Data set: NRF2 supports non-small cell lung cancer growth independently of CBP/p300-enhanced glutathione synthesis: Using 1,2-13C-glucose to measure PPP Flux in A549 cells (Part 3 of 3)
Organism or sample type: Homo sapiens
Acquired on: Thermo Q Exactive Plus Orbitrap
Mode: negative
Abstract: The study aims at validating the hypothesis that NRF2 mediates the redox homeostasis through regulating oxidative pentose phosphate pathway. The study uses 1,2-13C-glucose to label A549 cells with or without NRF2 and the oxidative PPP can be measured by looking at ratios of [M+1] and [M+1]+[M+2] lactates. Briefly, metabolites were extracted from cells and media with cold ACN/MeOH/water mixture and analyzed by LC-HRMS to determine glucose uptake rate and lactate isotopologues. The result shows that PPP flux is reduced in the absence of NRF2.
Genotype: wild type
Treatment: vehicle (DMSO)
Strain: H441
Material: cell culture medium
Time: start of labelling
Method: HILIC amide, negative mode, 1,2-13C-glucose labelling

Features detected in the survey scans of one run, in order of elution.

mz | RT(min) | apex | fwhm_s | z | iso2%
106.040 | 0.13 | 3.5e6 | 1 | - | -
131.035 | 0.13 | 2.0e6 | 1 | - | -
130.991 | 0.14 | 2.5e6 | 8 | - | -
105.988 | 0.14 | 1.4e6 | 1 | - | -
141.016 | 0.15 | 8.4e6 | 155 | - | -
146.965 | 0.15 | 8.1e6 | 42 | - | -
116.927 | 0.15 | 3.7e6 | 3 | - | -
155.001 | 0.16 | 3.8e6 | 2 | - | -
65.013 | 0.16 | 1.4e6 | 1 | - | -
61.987 | 0.17 | 1.2e7 | 3 | - | -
60.016 | 0.17 | 1.1e7 | 2 | - | -
61.017 | 0.18 | 4.9e6 | 4 | - | -
61.987 | 0.20 | 1.1e7 | 2 | - | -
61.017 | 0.20 | 4.6e6 | 1 | - | -
69.008 | 0.20 | 1.5e6 | 2 | - | -
60.016 | 0.20 | 1.2e7 | 2 | 1 | -
69.008 | 0.22 | 1.7e6 | 1 | - | -
60.016 | 0.23 | 1.3e7 | 2 | - | -
61.987 | 0.23 | 1.2e7 | 3 | - | -
119.034 | 0.23 | 1.3e6 | 7 | - | -
61.017 | 0.23 | 5.0e6 | 3 | - | -
60.016 | 0.25 | 1.1e7 | 1 | - | -
61.987 | 0.27 | 1.1e7 | 1 | - | -
61.017 | 0.27 | 4.8e6 | 1 | - | -
116.927 | 0.27 | 4.0e6 | 6 | - | -
65.013 | 0.27 | 3.8e6 | 6 | - | -
60.016 | 0.28 | 1.2e7 | 2 | 1 | -
119.034 | 0.29 | 1.5e6 | 4 | - | -
60.016 | 0.29 | 1.2e7 | 1 | 1 | -
60.016 | 0.31 | 1.2e7 | 1 | - | -
61.987 | 0.32 | 1.2e7 | 1 | - | -
69.008 | 0.32 | 1.5e6 | 2 | - | -
61.987 | 0.34 | 1.2e7 | 2 | - | -
60.016 | 0.35 | 1.1e7 | 1 | - | -
61.987 | 0.35 | 1.1e7 | 1 | - | -
61.017 | 0.35 | 4.9e6 | 1 | - | -
65.013 | 0.36 | 3.8e6 | 1 | - | -
61.017 | 0.36 | 5.2e6 | 4 | - | -
60.016 | 0.37 | 1.3e7 | 3 | - | -
119.034 | 0.38 | 1.6e6 | 6 | - | -
61.987 | 0.39 | 1.1e7 | 1 | - | -
116.927 | 0.41 | 4.4e6 | 6 | - | -
61.987 | 0.42 | 1.1e7 | 2 | - | -
65.013 | 0.45 | 5.2e6 | 5 | - | -
61.017 | 0.47 | 5.2e6 | 4 | - | -
60.016 | 0.48 | 1.2e7 | 5 | - | -
60.016 | 0.49 | 1.2e7 | 1 | 1 | -
116.927 | 0.49 | 4.3e6 | 5 | - | -
155.001 | 0.49 | 4.0e6 | 20 | - | -
65.013 | 0.49 | 4.0e6 | 4 | - | -
60.016 | 0.50 | 1.3e7 | 1 | 1 | -
61.017 | 0.52 | 5.2e6 | 2 | - | -
61.987 | 0.53 | 1.2e7 | 2 | - | -
155.001 | 0.54 | 4.2e6 | 14 | - | -
65.013 | 0.54 | 3.9e6 | 2 | - | -
61.987 | 0.55 | 1.1e7 | 1 | - | -
61.017 | 0.55 | 5.2e6 | 1 | - | -
116.927 | 0.56 | 4.3e6 | 2 | - | -
60.016 | 0.58 | 1.4e7 | 2 | - | -
60.016 | 0.59 | 1.2e7 | 2 | - | -
116.927 | 0.59 | 4.2e6 | 3 | - | -
61.987 | 0.61 | 1.1e7 | 1 | - | -
61.017 | 0.61 | 5.2e6 | 2 | - | -
60.016 | 0.63 | 1.1e7 | 1 | - | -
65.013 | 0.63 | 4.4e6 | 4 | - | -
60.016 | 0.64 | 1.2e7 | 2 | - | -
61.017 | 0.64 | 5.2e6 | 3 | - | -
61.987 | 0.64 | 1.2e7 | 3 | - | -
116.927 | 0.66 | 4.3e6 | 5 | - | -
61.017 | 0.66 | 5.1e6 | 2 | - | -
60.016 | 0.67 | 1.2e7 | 1 | 1 | -
61.987 | 0.68 | 1.2e7 | 1 | - | -
119.034 | 0.68 | 1.6e6 | 12 | - | -
60.016 | 0.69 | 1.4e7 | 5 | 1 | -
61.987 | 0.72 | 1.1e7 | 4 | - | -
61.017 | 0.72 | 5.5e6 | 3 | - | -
116.927 | 0.73 | 4.2e6 | 8 | - | -
155.001 | 0.76 | 4.1e6 | 45 | - | -
60.016 | 0.77 | 1.2e7 | 2 | - | -
61.987 | 0.77 | 1.1e7 | 3 | - | -
61.987 | 0.78 | 1.1e7 | 1 | - | -
61.017 | 0.78 | 5.3e6 | 8 | - | -
119.034 | 0.79 | 1.6e6 | 4 | - | -
65.013 | 0.80 | 3.7e6 | 3 | - | -
60.016 | 0.80 | 1.1e7 | 1 | 1 | -
61.987 | 0.81 | 1.1e7 | 6 | - | -
65.013 | 0.82 | 3.8e6 | 2 | - | -
293.179 | 0.83 | 2.2e6 | 3 | 1 | 5
60.016 | 0.84 | 1.3e7 | 5 | - | -
265.148 | 0.84 | 1.0e7 | 3 | 1 | 5
116.927 | 0.85 | 4.1e6 | 4 | - | -
325.184 | 0.85 | 3.9e6 | 3 | 1 | 4
419.067 | 0.85 | 9.7e6 | 3 | 1 | 4
168.988 | 0.85 | 6.7e6 | 113 | 1 | 1
311.169 | 0.85 | 4.8e6 | 3 | 1 | 5
212.979 | 0.85 | 3.4e6 | 144 | - | -
297.153 | 0.85 | 2.2e6 | 3 | 1 | 5
209.085 | 0.87 | 3.8e6 | 3 | 1 | 5
135.970 | 0.88 | 2.9e6 | 4 | 1 | 5
251.096 | 0.89 | 2.8e6 | 3 | - | -
60.016 | 0.90 | 1.2e7 | 3 | - | -
473.400 | 0.90 | 4.3e6 | 3 | 1 | 7
695.312 | 0.91 | 2.9e6 | 3 | 1 | 10
165.040 | 0.91 | 4.9e6 | 3 | 1 | 8
60.016 | 0.92 | 1.2e7 | 1 | - | -
447.064 | 0.93 | 6.7e6 | 3 | 1 | 24
407.247 | 0.93 | 3.9e6 | 2 | 1 | 10
581.049 | 0.93 | 1.3e6 | 4 | - | -
205.159 | 0.93 | 1.9e6 | 3 | 1 | -
65.013 | 0.94 | 4.0e6 | 5 | - | -
433.066 | 0.94 | 4.5e6 | 3 | 1 | 20
225.007 | 0.94 | 1.8e6 | 4 | - | -
283.264 | 0.95 | 1.1e8 | 3 | 1 | 2
373.045 | 0.95 | 2.0e7 | 4 | 1 | 17
112.984 | 0.95 | 1.1e7 | 3 | 1 | -
313.078 | 0.95 | 8.0e6 | 5 | - | -
419.051 | 0.95 | 3.7e6 | 3 | 1 | 17
91.021 | 0.95 | 2.4e6 | 3 | 1 | 4
314.077 | 0.95 | 1.7e6 | 5 | - | -
379.252 | 0.95 | 1.6e6 | 3 | - | -
371.066 | 0.95 | 1.5e6 | 3 | 1 | 22
157.122 | 0.95 | 1.3e6 | 5 | 1 | -
507.030 | 0.95 | 4.0e6 | 3 | 1 | 29
281.248 | 0.96 | 1.6e6 | 3 | 1 | 52
434.266 | 0.96 | 6.4e6 | 3 | 1 | 4
374.245 | 0.96 | 6.1e6 | 3 | 1 | -
61.987 | 0.96 | 5.4e6 | 2 | - | -
269.249 | 0.96 | 3.8e6 | 3 | 1 | -
255.233 | 0.97 | 1.2e8 | 3 | 1 | 1
359.047 | 0.97 | 1.3e7 | 2 | 1 | 12
345.032 | 0.97 | 4.5e6 | 3 | 1 | 14
437.240 | 0.97 | 2.6e6 | 3 | - | -
420.250 | 0.97 | 2.6e6 | 3 | 1 | -
351.221 | 0.97 | 1.8e6 | 3 | 1 | -
239.059 | 0.97 | 6.4e7 | 3 | 1 | 10
223.028 | 0.97 | 2.1e7 | 3 | - | -
297.047 | 0.97 | 3.3e6 | 4 | - | -
224.027 | 0.97 | 3.1e6 | 2 | 1 | 10
240.058 | 0.98 | 8.1e6 | 3 | 1 | 5
433.012 | 0.98 | 5.4e6 | 3 | 1 | 25
61.987 | 0.98 | 5.2e6 | 1 | - | -
61.017 | 0.98 | 4.8e6 | 2 | - | -
225.025 | 0.98 | 2.1e6 | 3 | - | -
451.023 | 0.98 | 1.4e6 | 2 | 1 | 33
241.217 | 0.98 | 1.3e6 | 3 | 1 | -
112.984 | 0.98 | 4.0e6 | 3 | - | -
227.201 | 0.98 | 3.8e6 | 3 | 1 | -
60.016 | 0.99 | 1.4e7 | 4 | - | -
514.018 | 0.99 | 1.6e6 | 3 | 1 | 24
297.243 | 1.00 | 1.7e6 | 4 | 1 | -
119.034 | 1.00 | 1.6e6 | 4 | - | -
454.051 | 1.00 | 1.5e6 | 3 | 1 | 20
377.004 | 1.01 | 4.2e6 | 3 | 1 | 16
358.993 | 1.01 | 3.1e6 | 3 | 1 | -
124.990 | 1.01 | 2.5e6 | 1 | - | -
299.259 | 1.01 | 1.8e6 | 3 | 1 | -
439.999 | 1.02 | 4.2e6 | 3 | 1 | 18
165.040 | 1.02 | 4.9e7 | 3 | 1 | 7
225.061 | 1.02 | 2.3e7 | 3 | 1 | 7
166.039 | 1.02 | 5.2e6 | 3 | 1 | 4
149.008 | 1.02 | 2.1e6 | 3 | 1 | 7
226.061 | 1.02 | 2.0e6 | 3 | 1 | 5
211.046 | 1.02 | 1.9e6 | 3 | 1 | 10
241.039 | 1.03 | 1.3e6 | 3 | - | -
301.023 | 1.03 | 2.3e6 | 3 | - | -
299.026 | 1.04 | 2.0e7 | 3 | - | -
300.025 | 1.04 | 3.5e6 | 3 | 1 | 12
353.014 | 1.04 | 2.9e6 | 3 | 1 | 43
61.987 | 1.04 | 8.1e6 | 4 | - | -
124.990 | 1.05 | 8.8e6 | 2 | 1 | 5
380.032 | 1.05 | 7.9e6 | 3 | 1 | 17
151.039 | 1.05 | 1.7e6 | 3 | 1 | -
60.016 | 1.05 | 1.3e7 | 4 | 1 | -
116.927 | 1.05 | 3.6e6 | 2 | - | -
293.176 | 1.05 | 2.2e6 | 3 | 1 | 3
61.987 | 1.06 | 8.8e6 | 1 | - | -
61.987 | 1.08 | 1.1e7 | 1 | - | -
65.013 | 1.09 | 4.3e6 | 7 | - | -
157.122 | 1.10 | 3.5e6 | 3 | 1 | -
160.910 | 1.10 | 2.6e6 | 139 | - | -
248.973 | 1.10 | 9.5e7 | 144 | - | -
61.987 | 1.10 | 1.8e7 | 2 | - | -
60.016 | 1.10 | 1.3e7 | 3 | - | -
158.911 | 1.10 | 2.8e6 | 148 | - | -
365.980 | 1.10 | 2.7e6 | 4 | 1 | 14
517.976 | 1.10 | 1.6e6 | 3 | 1 | 27
146.965 | 1.11 | 7.4e6 | 9 | - | -
302.985 | 1.11 | 3.4e6 | 6 | - | -
130.991 | 1.11 | 2.7e6 | 5 | - | -
61.987 | 1.11 | 1.8e7 | 2 | - | -
209.948 | 1.12 | 5.4e6 | 2 | 1 | 15
225.926 | 1.12 | 2.0e6 | 3 | - | -
61.987 | 1.13 | 1.9e7 | 1 | - | -
65.013 | 1.13 | 3.7e6 | 1 | - | -
61.987 | 1.14 | 1.8e7 | 1 | 1 | -
458.010 | 1.14 | 3.2e6 | 3 | 1 | 17
225.007 | 1.15 | 3.5e7 | 2 | - | -
226.006 | 1.15 | 4.8e6 | 2 | 1 | 7
243.018 | 1.15 | 3.6e6 | 2 | - | -
227.004 | 1.15 | 3.5e6 | 2 | 1 | 4
303.039 | 1.15 | 1.9e6 | 2 | - | -
116.927 | 1.15 | 1.9e6 | 1 | - | -
61.987 | 1.15 | 1.7e7 | 4 | - | -
306.014 | 1.15 | 9.5e6 | 3 | - | -
307.013 | 1.15 | 1.5e6 | 3 | 1 | 9
167.019 | 1.16 | 1.8e6 | 2 | 1 | 9
278.995 | 1.16 | 1.8e6 | 3 | - | -
60.016 | 1.18 | 1.3e7 | 2 | - | -
61.017 | 1.18 | 5.1e6 | 1 | - | -
60.016 | 1.19 | 1.2e7 | 1 | 1 | -
116.927 | 1.20 | 3.9e6 | 3 | - | -
129.091 | 1.21 | 1.5e6 | 2 | 1 | -
65.013 | 1.22 | 3.8e6 | 5 | - | -
443.958 | 1.23 | 2.3e6 | 2 | 1 | 19
173.117 | 1.24 | 1.5e7 | 1 | 1 | -
61.987 | 1.24 | 9.8e6 | 2 | - | -
329.233 | 1.24 | 1.3e6 | 2 | 1 | -
171.102 | 1.24 | 2.6e6 | 2 | 1 | -
302.985 | 1.24 | 1.3e6 | 2 | - | -
60.016 | 1.24 | 1.4e7 | 3 | - | -
242.176 | 1.24 | 4.1e6 | 2 | 1 | -
383.991 | 1.24 | 2.8e6 | 1 | 1 | 14
61.017 | 1.25 | 5.4e6 | 5 | - | -
65.013 | 1.25 | 4.2e6 | 2 | 1 | -
217.002 | 1.26 | 3.0e6 | 46 | 1 | 2
60.016 | 1.26 | 1.3e7 | 2 | - | -
60.016 | 1.27 | 1.3e7 | 1 | - | -
61.987 | 1.27 | 1.2e7 | 6 | - | -
60.016 | 1.28 | 1.2e7 | 1 | - | -
65.013 | 1.28 | 4.2e6 | 2 | - | -
60.016 | 1.29 | 1.3e7 | 2 | 1 | 1
119.034 | 1.29 | 2.0e6 | 2 | - | -
61.017 | 1.30 | 5.6e6 | 5 | 1 | -
121.028 | 1.30 | 1.3e6 | 2 | 1 | -
60.016 | 1.32 | 1.3e7 | 4 | - | -
65.013 | 1.32 | 3.8e6 | 2 | - | -
61.987 | 1.34 | 1.1e7 | 1 | - | -
65.013 | 1.34 | 5.1e6 | 3 | - | -
60.016 | 1.36 | 1.2e7 | 2 | - | -
61.987 | 1.36 | 1.1e7 | 2 | - | -
61.017 | 1.36 | 5.1e6 | 1 | - | -
119.034 | 1.37 | 1.6e6 | 2 | - | -
65.013 | 1.38 | 3.8e6 | 2 | - | -
61.987 | 1.39 | 1.1e7 | 1 | - | -
116.927 | 1.39 | 3.8e6 | 5 | - | -
60.016 | 1.40 | 1.2e7 | 2 | - | -
61.987 | 1.41 | 1.1e7 | 1 | - | -
61.017 | 1.41 | 5.3e6 | 6 | - | -
116.927 | 1.41 | 3.8e6 | 2 | - | -
60.016 | 1.44 | 1.1e7 | 2 | - | -
116.927 | 1.45 | 3.9e6 | 4 | - | -
60.016 | 1.46 | 1.3e7 | 2 | - | -
61.987 | 1.46 | 1.1e7 | 2 | - | -
61.987 | 1.47 | 1.2e7 | 5 | - | -
249.976 | 1.48 | 2.1e6 | 140 | - | -
119.034 | 1.48 | 1.7e6 | 10 | - | -
61.017 | 1.50 | 4.9e6 | 2 | - | -
168.998 | 1.51 | 2.5e6 | 9 | - | -
60.016 | 1.52 | 1.2e7 | 3 | 1 | -
61.017 | 1.52 | 5.0e6 | 2 | - | -
61.987 | 1.52 | 1.2e7 | 1 | - | -
60.016 | 1.54 | 1.1e7 | 2 | 1 | -
60.016 | 1.56 | 1.2e7 | 2 | 1 | -
60.016 | 1.58 | 1.2e7 | 1 | - | -
61.017 | 1.58 | 5.2e6 | 1 | - | -
60.016 | 1.59 | 1.2e7 | 3 | - | -
116.927 | 1.59 | 3.3e6 | 5 | - | -
61.987 | 1.59 | 1.2e7 | 1 | - | -
61.017 | 1.59 | 5.3e6 | 2 | - | -
90.017 | 1.61 | 3.6e6 | 1 | - | -
119.034 | 1.61 | 1.5e6 | 2 | - | -
61.987 | 1.63 | 1.2e7 | 2 | - | -
61.987 | 1.66 | 1.2e7 | 2 | - | -
61.017 | 1.66 | 5.3e6 | 2 | - | -
116.927 | 1.66 | 3.2e6 | 6 | - | -
119.034 | 1.66 | 1.7e6 | 7 | - | -
90.017 | 1.66 | 9.7e6 | 3 | - | -
61.017 | 1.67 | 5.0e6 | 1 | - | -
61.987 | 1.68 | 1.1e7 | 2 | - | -
60.016 | 1.68 | 1.3e7 | 6 | 1 | -
90.017 | 1.68 | 1.0e7 | 3 | - | -
61.987 | 1.70 | 1.1e7 | 1 | - | -
61.017 | 1.70 | 5.1e6 | 3 | - | -
61.987 | 1.72 | 1.1e7 | 2 | - | -
61.987 | 1.73 | 1.1e7 | 4 | - | -
94.979 | 1.73 | 1.3e6 | 2 | - | -
60.016 | 1.75 | 1.2e7 | 2 | 1 | -
61.017 | 1.76 | 5.1e6 | 3 | - | -
119.034 | 1.76 | 1.6e6 | 4 | - | -
60.016 | 1.76 | 1.2e7 | 3 | - | -
61.987 | 1.80 | 1.1e7 | 3 | - | -
116.927 | 1.80 | 3.8e6 | 5 | - | -
60.016 | 1.80 | 1.2e7 | 1 | - | -
61.987 | 1.80 | 1.0e7 | 1 | - | -
60.016 | 1.82 | 1.2e7 | 3 | - | -
60.016 | 1.82 | 1.1e7 | 1 | - | -
119.034 | 1.83 | 1.5e6 | 17 | - | -
61.987 | 1.86 | 1.0e7 | 2 | - | -
61.017 | 1.88 | 5.0e6 | 1 | - | -
60.016 | 1.89 | 1.0e7 | 2 | - | -
116.927 | 1.89 | 6.9e6 | 7 | - | -
60.016 | 1.90 | 1.2e7 | 2 | - | -
165.018 | 1.92 | 7.3e6 | 6 | 1 | 1
121.028 | 1.92 | 2.0e6 | 5 | 1 | -
61.017 | 1.92 | 4.4e6 | 2 | - | -
61.987 | 1.94 | 9.8e6 | 1 | - | -
61.017 | 1.94 | 5.0e6 | 2 | - | -
116.927 | 1.97 | 4.1e6 | 1 | - | -
60.016 | 1.99 | 9.8e6 | 2 | 1 | -
65.013 | 2.00 | 5.5e6 | 23 | - | -
60.016 | 2.00 | 1.2e7 | 2 | - | -
61.987 | 2.01 | 1.0e7 | 3 | - | -
60.016 | 2.02 | 1.2e7 | 3 | - | -
168.988 | 2.03 | 5.2e6 | 40 | - | -
65.013 | 2.04 | 4.0e6 | 1 | - | -
60.016 | 2.06 | 1.1e7 | 1 | - | -
116.927 | 2.07 | 4.1e6 | 4 | - | -
61.017 | 2.07 | 5.1e6 | 7 | - | -
60.016 | 2.08 | 1.1e7 | 1 | - | -
60.016 | 2.08 | 1.1e7 | 1 | - | -
194.905 | 2.08 | 2.6e6 | 7 | - | -
208.934 | 2.08 | 1.5e6 | 10 | - | -
61.987 | 2.10 | 7.7e6 | 4 | - | -
134.893 | 2.10 | 4.5e6 | 7 | - | -
130.991 | 2.10 | 1.6e6 | 5 | - | -
136.890 | 2.10 | 1.4e6 | 6 | - | -
60.016 | 2.10 | 1.1e7 | 2 | - | -
60.016 | 2.14 | 1.1e7 | 2 | 1 | -
65.013 | 2.15 | 3.4e6 | 2 | - | -
116.927 | 2.15 | 4.0e6 | 5 | - | -
130.991 | 2.15 | 1.6e6 | 4 | - | -
119.034 | 2.15 | 1.4e6 | 6 | - | -
61.987 | 2.17 | 9.2e6 | 3 | - | -
60.016 | 2.17 | 1.2e7 | 2 | - | -
61.017 | 2.18 | 4.8e6 | 3 | - | -
61.987 | 2.18 | 9.8e6 | 1 | - | -
60.016 | 2.19 | 1.1e7 | 2 | - | -
61.987 | 2.19 | 9.5e6 | 2 | - | -
65.013 | 2.19 | 3.6e6 | 2 | - | -
60.016 | 2.21 | 1.1e7 | 2 | - | -
116.927 | 2.21 | 3.1e6 | 1 | - | -
61.987 | 2.22 | 1.0e7 | 2 | - | -
61.017 | 2.22 | 5.0e6 | 2 | - | -
119.034 | 2.22 | 1.5e6 | 2 | - | -
61.987 | 2.23 | 1.1e7 | 1 | - | -
116.927 | 2.23 | 3.1e6 | 3 | - | -
61.987 | 2.25 | 1.1e7 | 1 | - | -
60.016 | 2.26 | 1.1e7 | 2 | - | -
65.013 | 2.26 | 4.5e6 | 4 | - | -
119.034 | 2.26 | 1.5e6 | 3 | - | -
61.017 | 2.27 | 4.8e6 | 3 | - | -
60.016 | 2.28 | 1.2e7 | 1 | 1 | -
116.927 | 2.28 | 2.9e6 | 3 | - | -
60.016 | 2.29 | 1.1e7 | 4 | - | -
146.965 | 2.29 | 7.5e6 | 18 | - | -
61.987 | 2.30 | 1.1e7 | 2 | - | -
61.017 | 2.32 | 5.0e6 | 2 | - | -
61.987 | 2.32 | 1.1e7 | 2 | - | -
60.016 | 2.33 | 1.0e7 | 2 | - | -
65.013 | 2.33 | 3.5e6 | 2 | - | -
116.927 | 2.34 | 2.8e6 | 2 | - | -
60.016 | 2.35 | 1.2e7 | 2 | - | -
60.016 | 2.37 | 1.3e7 | 5 | - | -
65.013 | 2.37 | 4.5e6 | 3 | - | -
61.987 | 2.38 | 1.2e7 | 4 | - | -
61.017 | 2.39 | 4.8e6 | 1 | - | -
116.927 | 2.40 | 2.9e6 | 4 | - | -
61.017 | 2.41 | 5.3e6 | 4 | - | -
65.013 | 2.42 | 4.1e6 | 4 | - | -
61.987 | 2.44 | 1.2e7 | 4 | - | -
61.987 | 2.48 | 1.2e7 | 3 | - | -
146.965 | 2.49 | 6.3e6 | 2 | - | -
116.927 | 2.49 | 2.7e6 | 1 | - | -
160.910 | 2.49 | 1.7e6 | 3 | - | -
60.016 | 2.49 | 1.3e7 | 1 | - | -
61.987 | 2.49 | 1.1e7 | 1 | - | -
101.023 | 2.49 | 1.4e6 | 7 | - | -
65.013 | 2.50 | 4.4e6 | 3 | - | -
60.016 | 2.51 | 1.3e7 | 2 | - | -
116.927 | 2.51 | 2.8e6 | 2 | - | -
60.016 | 2.52 | 1.3e7 | 1 | - | -
61.017 | 2.53 | 5.4e6 | 8 | - | -
160.910 | 2.53 | 1.7e6 | 29 | - | -
60.016 | 2.54 | 1.3e7 | 3 | - | -
61.987 | 2.54 | 1.2e7 | 3 | - | -
61.017 | 2.54 | 5.2e6 | 2 | - | -
61.987 | 2.56 | 1.1e7 | 2 | - | -
61.987 | 2.57 | 1.1e7 | 1 | - | -
119.034 | 2.57 | 2.0e6 | 29 | - | -
60.016 | 2.59 | 1.2e7 | 1 | - | -
65.013 | 2.59 | 5.1e6 | 5 | - | -
65.013 | 2.61 | 4.7e6 | 4 | - | -
60.016 | 2.62 | 1.1e7 | 1 | 1 | -
61.017 | 2.62 | 5.0e6 | 1 | - | -
61.987 | 2.63 | 1.1e7 | 3 | - | -
116.927 | 2.63 | 2.4e6 | 5 | - | -
155.001 | 2.63 | 4.1e6 | 75 | - | -
61.987 | 2.64 | 1.2e7 | 2 | - | -
60.016 | 2.64 | 1.2e7 | 2 | - | -
61.017 | 2.64 | 5.2e6 | 1 | - | -
